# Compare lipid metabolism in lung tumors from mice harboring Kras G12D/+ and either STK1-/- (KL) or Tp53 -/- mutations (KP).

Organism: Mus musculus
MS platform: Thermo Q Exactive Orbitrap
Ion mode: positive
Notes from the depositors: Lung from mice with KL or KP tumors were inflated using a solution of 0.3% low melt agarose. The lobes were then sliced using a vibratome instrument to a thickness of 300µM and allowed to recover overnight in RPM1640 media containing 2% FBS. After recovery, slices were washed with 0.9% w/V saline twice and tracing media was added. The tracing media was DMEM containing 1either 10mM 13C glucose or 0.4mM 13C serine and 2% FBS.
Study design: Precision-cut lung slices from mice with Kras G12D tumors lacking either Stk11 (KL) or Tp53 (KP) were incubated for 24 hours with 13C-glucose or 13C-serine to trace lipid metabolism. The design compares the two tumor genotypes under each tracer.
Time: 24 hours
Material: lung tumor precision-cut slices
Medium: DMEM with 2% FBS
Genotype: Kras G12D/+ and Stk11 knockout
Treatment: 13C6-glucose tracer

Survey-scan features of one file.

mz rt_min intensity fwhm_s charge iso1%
583.507 10.74 6.9e5 6 - -
755.521 10.74 5.2e6 5 1 39
855.569 10.74 4.3e6 6 1 45
853.538 10.74 1.2e6 5 1 58
866.589 10.74 9.5e5 7 1 62
885.587 10.74 8.7e5 5 - -
1736.087 10.74 7.1e5 3 - -
864.574 10.74 6.9e5 17 - -
838.542 10.75 3.6e6 5 1 44
1718.058 10.75 2.1e6 4 1 109
881.514 10.75 2.1e6 5 1 58
1694.058 10.75 1.4e6 4 1 100
818.533 10.75 1.3e6 5 1 55
888.574 10.75 1.2e6 5 1 54
616.560 10.75 1.1e6 6 - -
636.546 10.75 8.2e5 10 - -
770.532 10.76 3.2e6 5 1 35
715.654 10.76 1.9e6 24 - -
612.546 10.76 1.5e6 10 - -
634.480 10.76 1.3e6 5 1 42
713.544 10.76 1.2e6 5 1 59
711.536 10.76 1.1e6 4 - -
758.569 10.76 1.1e6 6 1 49
688.490 10.76 9.0e5 4 - -
709.530 10.76 8.1e5 3 1 60
611.542 10.76 7.2e5 13 - -
887.595 10.76 7.0e5 5 - -
729.517 10.77 2.9e6 5 1 42
794.533 10.77 2.1e6 5 - -
777.572 10.77 1.9e6 15 - -
537.487 10.77 1.7e6 6 - -
638.553 10.77 1.1e6 8 1 43
740.520 10.77 7.2e5 6 - -
767.595 10.77 6.9e5 5 - -
817.497 10.78 2.7e6 5 1 58
1654.041 10.78 1.8e6 5 1 80
804.538 10.78 1.3e6 12 - -
1469.013 10.78 9.5e5 6 1 74
828.597 10.78 8.2e5 9 1 68
640.513 10.78 8.0e5 8 1 53
665.432 10.78 7.9e5 5 - -
512.467 10.79 4.1e6 6 1 33
647.421 10.79 2.9e6 5 1 43
1590.025 10.79 2.3e6 5 1 104
734.496 10.79 1.4e6 8 - -
829.539 10.79 7.7e5 16 - -
818.562 10.80 6.3e6 6 1 43
1606.041 10.80 3.4e6 5 1 98
1630.041 10.80 2.5e6 4 1 105
610.539 10.80 1.2e6 14 - -
637.549 10.80 7.1e5 7 - -
1582.040 10.81 1.7e6 5 1 104
1468.011 10.81 1.4e6 5 - -
582.526 10.81 1.1e6 7 - -
1573.049 10.81 7.3e5 6 - -
1566.025 10.81 5.1e6 5 1 78
801.536 10.81 3.3e6 6 1 40
1559.051 10.81 2.7e6 6 1 119
1516.008 10.81 2.3e6 10 - -
1548.046 10.81 2.0e6 6 1 106
926.574 10.81 1.9e6 7 1 57
1564.008 10.81 1.3e6 6 1 102
769.559 10.81 1.1e6 8 - -
782.602 10.81 1.1e6 9 - -
687.543 10.81 1.1e6 7 - -
778.590 10.81 1.0e6 7 - -
909.548 10.81 9.7e5 10 1 74
752.533 10.81 7.3e5 4 - -
722.532 10.82 7.5e6 6 1 41
725.542 10.82 4.1e6 6 1 48
850.596 10.82 1.2e6 12 1 72
737.581 10.82 1.1e6 6 - -
763.570 10.82 1.1e6 7 - -
785.473 10.82 1.0e6 9 - -
1452.025 10.82 7.0e5 5 - -
1511.052 10.83 5.3e6 6 1 89
1500.046 10.83 4.5e6 5 1 80
1535.052 10.83 3.4e6 6 1 93
801.583 10.83 2.0e6 12 - -
1449.015 10.83 1.6e6 4 1 64
792.516 10.83 9.3e5 6 1 59
1473.016 10.83 9.2e5 9 1 116
761.563 10.83 8.6e5 4 - -
794.563 10.84 6.5e6 8 1 39
1524.046 10.84 2.4e6 6 1 107
586.540 10.84 2.2e6 9 1 61
592.560 10.84 2.2e6 7 1 33
780.596 10.84 1.4e6 6 1 56
729.504 10.84 1.3e6 6 1 69
828.538 10.84 1.2e6 16 - -
784.609 10.84 1.1e6 6 - -
1569.033 10.84 9.6e5 5 - -
594.567 10.84 7.4e5 7 - -
1510.080 10.84 7.1e5 6 - -
753.536 10.85 7.2e6 7 1 40
769.498 10.85 6.5e6 9 - -
777.536 10.85 3.3e6 7 1 48
588.546 10.85 3.2e6 8 1 49
590.553 10.85 3.0e6 8 1 44
809.542 10.85 1.6e6 8 1 53
889.561 10.85 1.5e6 8 - -
584.532 10.85 1.4e6 6 - -
585.537 10.85 1.1e6 8 - -
735.574 10.85 8.5e5 13 - -
1532.025 10.85 7.3e5 4 - -
767.582 10.85 7.1e5 4 - -
779.592 10.85 7.1e5 6 - -
583.529 10.85 7.1e5 6 - -
1632.056 10.86 3.5e6 7 1 111
1656.054 10.86 1.3e6 9 1 96
756.598 10.86 9.4e5 14 1 65
1538.065 10.86 7.9e5 11 - -
1649.083 10.86 7.1e5 5 1 115
753.506 10.87 9.0e5 4 - -
809.587 10.87 7.3e5 20 - -
829.605 10.87 6.8e5 8 - -
750.564 10.87 7.2e6 5 1 37
888.558 10.87 3.6e6 6 - -
793.498 10.87 2.4e6 8 1 47
906.588 10.87 2.0e6 7 1 38
811.522 10.87 1.4e6 13 - -
770.502 10.88 3.1e6 9 - -
785.542 10.88 2.8e6 6 1 55
826.596 10.88 2.6e6 6 1 51
1517.011 10.88 2.0e6 10 - -
768.517 10.88 1.8e6 6 1 49
538.483 10.88 1.7e6 6 1 48
1540.006 10.88 1.2e6 8 1 115
806.533 10.88 1.1e6 5 1 48
1354.974 10.88 1.0e6 6 1 76
510.487 10.88 1.0e6 5 - -
1209.746 10.88 9.8e5 6 - -
761.543 10.89 1.3e6 6 1 46
907.530 10.89 1.1e6 5 1 39
784.512 10.90 7.7e6 15 - -
808.512 10.90 5.4e6 17 1 50
905.584 10.90 4.0e6 8 - -
848.579 10.90 3.4e6 5 1 39
1244.785 10.90 1.3e6 5 1 53
862.624 10.90 1.1e6 6 1 66
744.517 10.90 1.0e6 7 1 52
612.592 10.91 4.0e6 15 1 46
800.522 10.91 2.5e6 4 1 33
920.769 10.91 1.2e6 11 - -
758.533 10.91 1.2e6 6 - -
827.663 10.91 9.8e5 10 1 51
1249.738 10.91 9.3e5 6 - -
800.562 10.92 1.4e6 4 - -
782.531 10.92 9.0e5 3 - -
838.559 10.93 6.5e6 5 1 49
760.512 10.93 4.0e6 15 - -
566.418 10.93 1.2e6 6 1 46
791.686 10.93 7.3e5 26 - -
931.851 10.93 6.8e5 38 - -
649.518 10.94 5.9e6 6 1 46
634.480 10.94 5.2e6 6 1 40
899.780 10.94 2.8e6 9 1 53
752.543 10.94 2.5e6 4 - -
821.532 10.94 2.5e6 5 1 46
842.590 10.94 2.4e6 10 1 58
864.557 10.94 1.7e6 6 1 44
735.516 10.94 1.6e6 5 1 45
923.780 10.94 1.3e6 8 1 46
1024.677 10.94 1.2e6 5 1 45
1250.742 10.94 7.7e5 4 - -
830.553 10.94 7.5e5 6 - -
824.580 10.94 7.0e6 5 1 51
568.534 10.94 6.3e6 5 1 40
757.574 10.94 1.7e6 5 1 42
1569.042 10.94 1.2e6 4 - -
880.582 10.94 1.0e6 6 - -
566.513 10.94 9.5e5 5 1 39
639.497 10.94 7.2e5 4 - -
882.588 10.94 7.0e5 13 1 68
896.770 10.95 3.7e6 19 - -
1545.044 10.95 2.5e6 4 1 69
952.832 10.95 1.4e6 41 - -
827.590 10.95 1.0e6 4 - -
715.549 10.95 7.0e5 5 - -
604.528 10.96 6.9e6 6 1 33
820.578 10.96 4.8e6 5 1 40
713.511 10.96 4.5e6 5 1 54
819.514 10.96 3.4e6 5 1 45
776.522 10.96 2.9e6 5 1 42
1570.056 10.96 2.5e6 4 1 86
731.520 10.96 2.4e6 4 1 52
679.707 10.96 2.1e6 3 1 43
1594.056 10.96 1.3e6 4 1 115
863.555 10.96 9.6e5 5 - -
512.503 10.96 6.9e5 5 - -
749.532 10.97 3.3e6 4 1 46
690.506 10.97 2.8e6 12 1 34
803.553 10.97 2.6e6 4 1 44
705.553 10.97 1.8e6 5 1 38
779.552 10.97 1.4e6 4 - -
929.594 10.97 7.2e5 6 - -
800.580 10.98 5.3e6 7 1 53
796.577 10.98 2.0e6 7 1 43
1547.058 10.98 1.4e6 5 - -
794.532 10.98 8.6e5 4 - -
803.589 10.98 8.4e5 6 - -
714.515 10.99 1.1e6 4 - -
911.564 10.99 7.6e5 9 - -
1451.031 11.00 4.1e6 5 1 75
1475.031 11.00 3.8e6 5 1 99
928.590 11.00 1.6e6 6 - -
872.562 11.00 1.2e6 5 - -
914.573 11.00 1.1e6 4 1 63
751.558 11.00 9.2e5 8 - -
811.558 11.00 9.1e5 5 1 36
776.542 11.00 7.8e5 6 - -
787.558 11.00 7.2e5 4 - -
754.501 11.00 7.2e5 7 - -
1449.015 11.00 7.2e5 4 - -
700.488 11.01 6.3e6 5 - -
886.580 11.01 3.9e6 5 1 55
1425.016 11.01 1.7e6 6 1 94
811.530 11.01 1.6e6 14 - -
891.535 11.01 1.3e6 4 1 51
1365.035 11.01 8.9e5 3 1 94
613.518 11.01 3.8e6 9 1 43
834.527 11.01 1.9e6 12 - -
1356.006 11.02 7.0e6 4 1 98
705.596 11.02 4.2e6 6 1 25
855.653 11.02 3.6e6 5 1 54
873.547 11.02 1.6e6 5 1 53
1458.038 11.02 1.2e6 3 1 66
612.533 11.02 7.9e5 5 - -
810.527 11.03 3.3e6 15 - -
704.593 11.03 3.0e6 6 - -
731.532 11.03 2.9e6 9 1 36
701.491 11.03 2.7e6 5 - -
755.532 11.03 2.6e6 7 1 48
890.574 11.03 2.1e6 5 1 62
825.647 11.03 1.9e6 8 1 55
784.550 11.03 1.4e6 6 - -
616.528 11.03 1.0e6 8 1 35
1081.699 11.04 1.9e6 5 1 58
862.579 11.04 1.8e6 5 1 42
696.474 11.04 1.7e6 4 1 50
764.523 11.04 8.5e5 13 1 38
867.536 11.04 8.4e5 5 - -
561.524 11.04 7.2e5 12 - -
832.548 11.04 7.1e5 4 - -
1401.016 11.06 4.2e6 4 1 75
562.540 11.06 2.9e6 5 - -
578.593 11.06 1.7e6 5 1 51
1407.034 11.06 1.3e6 4 - -
573.577 11.06 1.1e6 5 - -
1568.062 11.06 1.0e6 3 1 73
1496.042 11.06 9.0e5 3 - -
746.563 11.07 7.1e6 5 1 39
566.553 11.07 4.1e6 5 1 46
564.546 11.07 3.9e6 5 1 49
799.567 11.07 3.6e6 7 - -
745.498 11.07 2.8e6 5 1 43
757.537 11.07 2.7e6 7 1 45
749.551 11.07 2.1e6 5 - -
729.537 11.07 2.0e6 3 1 49
563.543 11.07 2.0e6 5 - -
1446.026 11.07 2.0e6 4 1 102
560.533 11.07 1.9e6 5 - -
574.580 11.07 1.6e6 5 - -
572.574 11.07 1.0e6 5 - -
559.530 11.07 1.0e6 5 - -
776.551 11.07 9.8e5 7 - -
575.583 11.07 9.8e5 6 - -
558.526 11.07 9.7e5 6 - -
658.524 11.07 9.4e5 5 1 58
582.607 11.07 9.3e5 5 - -
1560.058 11.07 9.0e5 4 1 87
745.560 11.07 7.8e5 3 - -
760.609 11.07 7.3e5 6 - -
772.548 11.08 4.4e6 7 1 43
568.560 11.08 2.8e6 5 1 42
576.586 11.08 2.0e6 5 1 54
1065.704 11.08 1.7e6 4 1 53
561.536 11.08 1.5e6 5 - -
826.558 11.08 1.5e6 5 - -
570.567 11.08 1.5e6 5 1 52
637.518 11.08 1.4e6 9 1 51
580.600 11.08 1.3e6 5 1 35
756.596 11.08 1.2e6 6 1 54
554.287 11.08 9.9e5 4 - -
751.519 11.08 8.3e5 4 - -
808.546 11.08 7.7e5 6 - -
805.537 11.08 5.8e6 5 - -
823.547 11.08 3.1e6 5 1 55
536.277 11.08 1.4e6 4 1 29
607.508 11.08 8.6e5 7 - -
754.590 11.08 6.8e5 5 - -
776.579 11.09 5.1e6 6 1 47
840.574 11.09 4.3e6 7 1 57
787.526 11.09 3.5e6 5 1 43
857.584 11.09 2.3e6 5 1 38
649.401 11.09 1.3e6 5 1 47
793.548 11.10 3.8e6 5 1 45
802.537 11.10 3.3e6 8 1 54
723.540 11.10 2.4e6 4 1 39
775.547 11.10 2.3e6 8 - -
840.557 11.10 2.1e6 5 1 45
713.598 11.10 9.2e5 6 - -
785.532 11.10 8.3e5 4 - -
854.553 11.11 4.0e6 16 1 53
778.558 11.11 3.5e6 5 1 38
761.532 11.11 1.9e6 4 - -
799.547 11.11 1.7e6 4 - -
802.558 11.11 1.7e6 5 1 43
736.584 11.11 1.5e6 5 - -
512.277 11.11 1.5e6 5 1 35
817.578 11.11 1.4e6 5 - -
709.608 11.11 1.3e6 5 - -
711.592 11.11 8.2e5 5 - -
852.575 11.11 7.2e5 7 - -
895.568 11.11 7.1e5 5 1 66
769.548 11.12 3.6e6 5 1 44
1033.733 11.12 1.5e6 5 1 71
1229.772 11.12 1.3e6 6 1 84
592.528 11.12 1.2e6 5 - -
530.287 11.12 1.1e6 6 - -
709.584 11.12 8.0e5 5 - -
716.521 11.13 4.7e6 8 1 43
739.526 11.13 3.3e6 8 - -
1024.677 11.13 2.3e6 5 1 51
1472.039 11.13 1.7e6 4 1 83
888.594 11.13 1.3e6 3 1 44
790.537 11.13 1.3e6 4 1 36
808.582 11.13 1.3e6 6 1 46
583.508 11.13 1.2e6 6 1 41
786.527 11.13 1.1e6 28 - -
792.574 11.13 1.0e6 6 - -
866.590 11.13 9.4e5 7 - -
1620.092 11.13 9.2e5 5 - -
1405.074 11.13 6.8e5 5 - -
1427.031 11.14 2.4e6 4 1 82
591.565 11.14 2.0e6 7 - -
593.572 11.14 2.0e6 6 - -
774.584 11.14 1.9e6 7 - -
596.582 11.14 1.5e6 6 - -
659.512 11.14 1.3e6 6 1 65
1586.071 11.14 1.1e6 5 1 112
1042.737 11.14 1.0e6 5 - -
750.563 11.14 8.1e5 5 - -
544.303 11.15 7.3e5 4 - -
1450.083 11.15 2.4e6 5 1 80
1503.065 11.15 2.0e6 12 - -
1621.097 11.15 8.5e5 5 1 76
722.511 11.15 7.5e5 6 - -
781.609 11.15 7.4e5 6 - -
755.552 11.16 5.9e6 5 1 48
711.544 11.16 5.8e6 7 - -
1504.077 11.16 4.6e6 5 1 78
590.562 11.16 4.5e6 6 - -
679.448 11.16 2.3e6 4 1 48
786.625 11.16 1.2e6 5 - -
1527.060 11.16 1.1e6 5 1 81
727.597 11.16 1.0e6 6 1 73
773.519 11.16 1.0e6 7 1 45
1496.042 11.16 8.2e5 6 1 91
592.568 11.17 4.8e6 6 - -
1515.082 11.17 4.0e6 5 1 93
588.555 11.17 3.3e6 6 - -
1520.038 11.17 2.6e6 4 1 70
589.558 11.17 2.1e6 6 - -
782.611 11.17 1.3e6 7 1 49
1464.084 11.17 1.1e6 4 1 71
708.551 11.17 8.8e5 5 - -
731.613 11.17 8.6e5 6 - -
838.595 11.17 7.7e5 8 1 75
594.575 11.18 3.5e6 6 1 28
1459.066 11.18 2.9e6 5 1 83
784.584 11.18 1.7e6 7 1 49
586.548 11.18 1.6e6 6 - -
587.552 11.18 1.5e6 5 - -
780.605 11.18 1.1e6 5 - -
729.605 11.18 9.6e5 5 - -
725.591 11.18 9.2e5 5 1 72
585.545 11.18 8.9e5 6 - -
800.575 11.18 8.2e5 7 - -
713.551 11.19 7.7e6 8 - -
712.548 11.19 6.2e6 8 - -
677.559 11.19 4.8e6 5 1 54
772.517 11.19 3.6e6 7 - -
802.594 11.19 1.3e6 9 - -
732.553 11.19 1.3e6 5 - -
778.597 11.19 9.7e5 6 1 61
765.585 11.19 9.1e5 6 - -
775.587 11.19 7.4e5 6 - -
1470.104 11.19 7.2e5 4 1 95
1408.037 11.20 4.9e6 6 1 90
1457.062 11.20 3.5e6 5 - -
814.595 11.20 1.3e6 7 1 50
1612.088 11.20 1.1e6 7 1 83
801.573 11.20 9.1e5 5 - -
1660.089 11.21 1.7e6 3 1 86
828.574 11.21 1.1e6 3 - -
565.519 11.21 9.4e5 5 - -
722.583 11.22 1.5e6 10 - -
777.572 11.22 1.4e6 5 1 62
797.551 11.22 1.3e6 6 - -
